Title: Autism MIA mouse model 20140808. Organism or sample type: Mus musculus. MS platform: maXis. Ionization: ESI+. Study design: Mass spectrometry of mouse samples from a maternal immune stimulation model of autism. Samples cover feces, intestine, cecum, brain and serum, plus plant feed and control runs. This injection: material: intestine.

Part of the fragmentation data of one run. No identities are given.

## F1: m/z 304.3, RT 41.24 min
+++ (> 33 %): m/z 304.3
++ (8–33 %): m/z 51.5 59.4 66.4 70.6 153.0 194.2 212.2 212.2 213.2 257.5 261.6 263.2 280.1 304.2
+ (≤ 8 %): m/z 233.1 288.1 291.1 303.9 304.0 304.6 304.7

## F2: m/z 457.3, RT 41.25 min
+++ (> 33 %): m/z 311.3 319.1 388.2 457.3
++ (8–33 %): m/z 225.9 236.2 251.0 315.0 323.4 390.7 393.3 396.4 414.2 454.3 455.3 455.3 457.2 457.4
+ (≤ 8 %): m/z 263.4

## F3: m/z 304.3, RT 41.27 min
+++ (> 33 %): m/z 304.3
++ (8–33 %): m/z 69.4 171.6 199.9 209.0 212.2 213.2 222.9 255.1 267.8 304.2
+ (≤ 8 %): m/z 69.2 90.8 201.7 304.1 304.7

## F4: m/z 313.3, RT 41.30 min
+++ (> 33 %): m/z 246.2 311.3 313.3
++ (8–33 %): m/z 123.3 124.9 254.3 280.1 282.9 283.8 311.3 313.1 313.2 313.3

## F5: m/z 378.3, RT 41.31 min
+++ (> 33 %): m/z 378.3
++ (8–33 %): m/z 48.8 112.2 131.1 236.0 297.1 376.3 378.2
+ (≤ 8 %): m/z 77.3 120.1 129.8 152.8 174.9 185.7 201.1 208.7 216.6 222.4 227.6 230.9 313.1 340.6 341.8 369.7 374.8 376.6 378.3

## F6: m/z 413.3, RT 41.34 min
+++ (> 33 %): m/z 109.1 266.2 393.2 410.3 413.2 413.3
++ (8–33 %): m/z 109.4 325.3 371.2 411.3 411.3
+ (≤ 8 %): m/z 53.0 389.9

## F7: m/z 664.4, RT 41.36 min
+++ (> 33 %): m/z 176.1 184.1 248.1 257.2 294.9 661.5 664.4 664.7
++ (8–33 %): m/z 233.1 304.5 373.3 374.3 429.1 524.5 549.4 551.3 596.5 601.5 620.2 624.4 661.3 661.4 661.6 662.4 662.5 662.5 664.3 664.5

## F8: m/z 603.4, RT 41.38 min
+++ (> 33 %): m/z 601.5 603.4
++ (8–33 %): m/z 122.3 155.1 164.6 179.0 209.1 219.2 222.1 295.0 299.1 534.3 535.3 544.4 549.2 570.8 571.5 586.3 599.8 600.6 600.9 601.3 601.4 601.4 603.1 603.5 603.5 603.6

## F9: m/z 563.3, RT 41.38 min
+++ (> 33 %): m/z 561.4 563.3
++ (8–33 %): m/z 139.5 142.1 310.3 310.5 381.5 385.4 399.3 402.2 415.2 419.3 422.4 432.2 445.2 475.3 491.2 504.2 522.4 560.1 560.4 560.5 561.0 561.1 561.3 561.5 561.5 563.4

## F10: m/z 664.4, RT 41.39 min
+++ (> 33 %): m/z 147.8 184.1 249.2 312.3 331.2 358.2 359.0 362.8 367.2 405.2 430.1 447.6 607.4 631.9 645.4 661.3 661.4 664.4
++ (8–33 %): m/z 228.9 432.4 441.3 524.6 661.4 661.5 662.4 662.5 662.7 662.9

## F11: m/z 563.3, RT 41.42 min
+++ (> 33 %): m/z 560.4 561.4 563.3
++ (8–33 %): m/z 147.1 149.1 173.1 198.3 249.8 262.3 367.4 379.2 401.1 423.4 445.2 447.2 459.3 475.2 489.2 490.3 504.1 504.2 505.2 559.4 561.5 563.2 563.4 563.4 563.5

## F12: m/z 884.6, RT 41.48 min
+++ (> 33 %): m/z 147.0 699.5 701.5 703.6 816.6 823.5 826.6 882.6 884.6
++ (8–33 %): m/z 110.6 163.1 184.1 267.9 351.2 358.9 514.2 566.9 577.5 677.5 700.5 703.5 774.6 798.5 823.5 833.6 877.6 881.6 883.1

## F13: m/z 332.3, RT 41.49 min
+++ (> 33 %): m/z 51.5 88.5 91.1 240.3 289.2 313.3 332.2 332.3 332.3
++ (8–33 %): m/z 240.2 245.8 261.3 262.0 264.3 265.3 312.3 313.3 315.2 317.2 317.4
+ (≤ 8 %): m/z 314.2

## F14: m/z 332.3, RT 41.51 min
+++ (> 33 %): m/z 122.0 332.3
++ (8–33 %): m/z 91.1 117.1 175.7 189.1 239.2 239.4 240.3 256.6 262.4 273.1 286.7 301.2 313.3 329.6 330.2 330.3 332.2
+ (≤ 8 %): m/z 70.1 316.2

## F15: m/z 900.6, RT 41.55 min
+++ (> 33 %): m/z 147.0 647.5 649.5 773.5 830.6 832.6 898.6 900.6
++ (8–33 %): m/z 48.0 163.5 180.1 197.1 276.1 625.3 627.5 650.5 725.6 727.5 742.5 742.6 774.5 790.9 806.0 833.6 834.6 835.6 861.4 876.6

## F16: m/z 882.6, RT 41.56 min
+++ (> 33 %): m/z 145.1 700.5 825.5 827.6 880.6 882.6 882.6
++ (8–33 %): m/z 116.2 131.8 147.0 177.1 262.1 276.2 280.3 443.8 699.5 702.5 703.6 709.6 729.5 757.5 760.6 796.6 811.5 812.5 814.6 817.6 823.5

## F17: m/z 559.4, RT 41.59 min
+++ (> 33 %): m/z 559.4
++ (8–33 %): m/z 103.6 137.2 177.1 179.1 263.2 331.2 390.2 415.4 419.2 420.6 431.2 473.3 487.3 504.3 514.4 539.4 554.5 556.3 557.4 557.4 557.6 559.0 559.1 559.3 559.5 559.6
+ (≤ 8 %): m/z 541.5

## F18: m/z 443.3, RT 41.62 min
+++ (> 33 %): m/z 443.3
++ (8–33 %): m/z 441.3
+ (≤ 8 %): m/z 72.1 84.8 213.2 231.6 243.2 255.1 284.8 290.4 315.2 323.4 328.9 378.9 379.3 379.8 399.7 402.0 404.1 422.4 430.0 432.8 437.6 439.4 441.3 441.4 443.3 443.5

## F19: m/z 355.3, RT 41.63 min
+++ (> 33 %): m/z 355.3
++ (8–33 %): m/z 103.9 113.1 121.1 166.1 355.2
+ (≤ 8 %): m/z 98.2 99.1 112.5 113.1 122.1 134.5 152.2 184.1 187.7 213.9 247.2 265.3 276.3 296.4 315.3 331.3 339.3 347.4 353.0 353.3 353.3 353.4

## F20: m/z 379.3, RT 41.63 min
+++ (> 33 %): m/z 48.3 149.1 181.0 250.1 364.3 377.2 379.3 379.3
++ (8–33 %): m/z 46.4 70.9 143.4 183.0 184.1 203.2 204.8 217.6 228.1 376.3 377.3 377.3 379.0 379.2 379.2 379.3 379.7
+ (≤ 8 %): m/z 129.7

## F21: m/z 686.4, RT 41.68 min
+++ (> 33 %): m/z 237.2 326.7 686.4
++ (8–33 %): m/z 55.0 109.0 183.5 193.6 211.2 256.3 265.3 325.2 426.2 506.4 543.4 547.5 549.5 550.5 553.4 617.5 629.4 664.2 683.5 684.4 684.5 684.6 684.7 686.3 686.6

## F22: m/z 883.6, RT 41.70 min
+++ (> 33 %): m/z 184.1 701.6 883.6
++ (8–33 %): m/z 89.5 123.1 131.1 131.2 147.0 149.1 173.1 201.1 242.0 367.3 504.3 515.3 532.4 623.5 677.5 699.5 699.5 700.6 702.5 728.5 823.6 826.6 879.5 880.5 883.7

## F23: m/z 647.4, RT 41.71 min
+++ (> 33 %): m/z 263.3 644.5 647.4
++ (8–33 %): m/z 129.1 153.0 184.1 186.6 252.3 262.3 265.3 296.2 308.2 309.3 313.3 349.3 363.2 364.2 383.1 407.3 581.4 610.6 619.6 643.6 643.9 645.4 645.4 645.5 645.6

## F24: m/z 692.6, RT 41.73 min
+++ (> 33 %): m/z 184.1 549.5 692.5 692.6
++ (8–33 %): m/z 88.3 97.1 120.1 173.1 173.8 267.1 280.3 384.4 407.5 418.2 451.3 550.5 552.5 563.4 587.6 591.3 640.4 645.6 658.4 688.5 689.5 689.5 690.8 691.0

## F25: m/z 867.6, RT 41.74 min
+++ (> 33 %): m/z 184.1 593.3 728.5 863.6 865.6 867.6
++ (8–33 %): m/z 84.8 121.1 125.0 135.0 147.0 185.1 199.2 259.8 384.6 523.4 599.5 627.5 649.5 721.6 797.5 799.6 804.6 810.6 818.5 857.6 864.2 865.6

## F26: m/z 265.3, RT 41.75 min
+++ (> 33 %): m/z 164.1 205.2 238.1 263.1 263.2 265.2 265.3
++ (8–33 %): m/z 149.1 224.2 251.1 265.1

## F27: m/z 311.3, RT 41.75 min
+++ (> 33 %): m/z 130.7 136.8 223.1 243.1 265.9 309.1 309.2 311.2 311.3 311.3
++ (8–33 %): m/z 279.4
+ (≤ 8 %): m/z 72.0

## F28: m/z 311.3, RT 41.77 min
+++ (> 33 %): m/z 311.3
++ (8–33 %): m/z 243.3 267.2 283.1 309.1 309.2 311.1
+ (≤ 8 %): m/z 129.9 200.3

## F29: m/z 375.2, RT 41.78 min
+++ (> 33 %): m/z 375.2
++ (8–33 %): m/z 121.8 122.1 139.0 151.0 156.1 184.1 199.1 237.0 247.2 254.1 256.2 309.2 313.9 315.2 326.8 334.9 363.2 372.3 373.2 373.3
+ (≤ 8 %): m/z 217.4

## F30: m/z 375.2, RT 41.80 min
+++ (> 33 %): m/z 375.2
++ (8–33 %): m/z 165.2 167.1 170.3 257.3 291.1 339.3 349.3 356.3 356.9 372.3 373.2 375.3 375.3
+ (≤ 8 %): m/z 122.9 152.3 218.2 315.9 375.1

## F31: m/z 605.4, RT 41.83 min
+++ (> 33 %): m/z 603.4 605.4 605.4
++ (8–33 %): m/z 142.1 184.1 208.2 230.1 261.1 266.1 299.1 301.2 310.2 406.3 433.3 465.4 473.7 474.4 490.3 538.3 545.3 557.4 595.6 602.4 602.5 602.5 603.4 605.3 605.5

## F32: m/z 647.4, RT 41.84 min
+++ (> 33 %): m/z 647.4
++ (8–33 %): m/z 222.0 236.9 262.2 264.3 280.3 284.3 295.3 365.2 382.5 459.3 467.3 564.0 610.3 626.4 628.6 629.7 633.4 643.4 643.6 643.9 644.4 644.6 644.9 645.4 645.5 645.9 647.1

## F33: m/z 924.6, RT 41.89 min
+++ (> 33 %): m/z 673.5 675.5 797.5 922.0 923.0 924.6
++ (8–33 %): m/z 352.6 397.3 514.2 671.5 674.5 678.0 722.5 730.2 744.5 754.6 756.6 767.6 789.9 822.5 856.6 856.6 856.7 858.6 859.6 909.3 921.7 922.6

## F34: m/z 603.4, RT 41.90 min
+++ (> 33 %): m/z 603.4
++ (8–33 %): m/z 179.0 184.1 229.0 235.1 241.1 263.3 279.9 348.2 366.2 399.6 469.3 470.4 471.0 476.4 509.8 533.1 543.3 543.4 599.4 600.5 601.4 601.4 601.5 601.6 603.3 603.5 603.5

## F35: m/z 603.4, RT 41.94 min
+++ (> 33 %): m/z 601.4 603.4
++ (8–33 %): m/z 145.8 208.9 218.6 229.0 231.8 249.1 272.5 277.1 278.7 396.3 464.7 484.3 510.3 514.5 520.5 537.2 543.3 545.4 566.5 599.4 600.4 601.5 601.6 601.8 603.3 603.5

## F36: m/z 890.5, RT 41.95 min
+++ (> 33 %): m/z 147.0 184.1 571.5 754.5 755.5 886.5 890.5
++ (8–33 %): m/z 81.3 86.5 114.6 148.1 153.7 256.3 286.1 296.0 296.1 549.5 621.5 623.5 625.5 695.5 695.5 767.4 822.5 823.6 886.6 887.8 888.6

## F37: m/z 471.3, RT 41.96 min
+++ (> 33 %): m/z 471.3
++ (8–33 %): m/z 187.0 363.2 397.7 402.2 413.8 425.3 449.1 468.1 469.1 469.1 471.1 471.2 471.4
+ (≤ 8 %): m/z 469.6 471.3 471.5

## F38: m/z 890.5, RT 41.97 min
+++ (> 33 %): m/z 147.0 184.1 572.5 574.0 674.5 695.5 696.5 705.6 730.5 754.5 755.5 822.5 823.5 887.6 888.7 890.6
++ (8–33 %): m/z 149.0 244.0 287.1 638.3 696.1 755.6 809.6 822.5 832.7 857.6 886.6 890.5

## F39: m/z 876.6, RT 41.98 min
+++ (> 33 %): m/z 147.0 162.3 184.1 415.2 512.4 539.4 625.5 626.5 673.5 690.5 808.6 819.2 856.6 872.6 873.6 874.6 876.6
++ (8–33 %): m/z 230.0 274.1 506.4 593.3 622.5 649.6 665.4 699.5 701.3 810.5 872.5

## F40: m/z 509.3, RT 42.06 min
+++ (> 33 %): m/z 509.3
++ (8–33 %): m/z 143.1 264.9 316.3 367.3 386.1 427.3 431.0 449.3 505.8 507.3 507.4 509.4 509.5
+ (≤ 8 %): m/z 251.8 379.5 416.3 479.6 505.2

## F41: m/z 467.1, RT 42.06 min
+++ (> 33 %): m/z 421.2 456.3 467.1
++ (8–33 %): m/z 156.1 157.1 170.2 193.3 240.5 241.7 247.2 285.2 353.3 354.3 425.3 433.0 433.8 438.4 441.9 462.6 463.5 464.4 466.8 467.1 467.3 467.3 467.4 467.4
+ (≤ 8 %): m/z 393.4

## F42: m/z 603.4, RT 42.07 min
+++ (> 33 %): m/z 603.4
++ (8–33 %): m/z 130.0 184.1 197.0 264.3 273.1 279.2 286.1 299.2 305.3 317.2 400.1 435.4 481.1 541.3 558.4 562.4 599.5 600.4 601.3 601.5 601.5 603.5 603.6
+ (≤ 8 %): m/z 347.2 500.3 552.1 600.5

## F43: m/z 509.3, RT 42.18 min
+++ (> 33 %): m/z 221.2 509.3
++ (8–33 %): m/z 253.2 311.2 346.3 347.2 367.3 369.3 371.2 421.2 421.9 436.4 458.4 471.4 501.0 504.3 506.4 507.2 507.3 507.3 507.3
+ (≤ 8 %): m/z 212.0 503.3

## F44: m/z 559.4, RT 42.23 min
+++ (> 33 %): m/z 538.5 556.3 557.4 559.4
++ (8–33 %): m/z 94.4 219.0 314.9 367.3 410.7 429.2 463.7 476.3 476.4 494.4 522.3 551.9 556.5 559.1 559.3 559.5
+ (≤ 8 %): m/z 93.3 150.4 157.7 314.6 488.6 498.8 559.5

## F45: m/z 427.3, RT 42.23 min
+++ (> 33 %): m/z 425.0 427.3
++ (8–33 %): m/z 133.0 145.4 166.0 177.1 184.5 198.2 226.6 227.0 249.5 373.2 379.2 385.3 388.0 408.4 425.3 427.6
+ (≤ 8 %): m/z 157.1

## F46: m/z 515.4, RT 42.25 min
+++ (> 33 %): m/z 515.4
++ (8–33 %): m/z 163.1 173.1 215.1 228.2 262.3 280.6 327.2 350.8 357.5 408.2 482.3 487.4 511.8 512.4 513.3 513.4 513.5
+ (≤ 8 %): m/z 154.2 214.2 310.5 465.1 513.8

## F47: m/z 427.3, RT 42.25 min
+++ (> 33 %): m/z 227.0 273.0 277.5 285.1 359.2 361.7 427.3 427.3
++ (8–33 %): m/z 324.9 357.8 425.3 425.4 427.2

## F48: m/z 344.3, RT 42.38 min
+++ (> 33 %): m/z 344.3
++ (8–33 %): m/z 188.7 189.1 240.3 248.2 255.2 298.3 300.3 301.1 311.1 327.2 341.3 344.2 344.6
+ (≤ 8 %): m/z 100.9

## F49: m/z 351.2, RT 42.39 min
+++ (> 33 %): m/z 97.0 125.0 135.1 139.1 149.0 184.1 191.2 209.2 254.3 264.3 284.3 301.3 301.3 319.3 351.2 351.2 351.3
++ (8–33 %): m/z 137.1 207.0 214.2 240.2 244.4 265.3 266.3 287.1 313.2 336.3 349.2

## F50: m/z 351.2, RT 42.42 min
+++ (> 33 %): m/z 62.5 313.9 319.3 349.2 351.2
++ (8–33 %): m/z 98.5 99.0 105.5 128.1 184.1 185.1 211.2 263.0 263.5 265.3 265.9 301.3 308.9 331.3 336.3 339.4 349.2 351.3
+ (≤ 8 %): m/z 67.9 177.2 279.3

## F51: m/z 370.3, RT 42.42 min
+++ (> 33 %): m/z 370.3
++ (8–33 %): m/z 46.1 97.1 121.1 133.1 135.1 164.1 175.1 213.2 232.8 243.1 245.3 249.4 261.3 287.3 324.3 353.2 368.3 368.4 368.4 368.6 370.2 370.4
+ (≤ 8 %): m/z 184.3 215.3
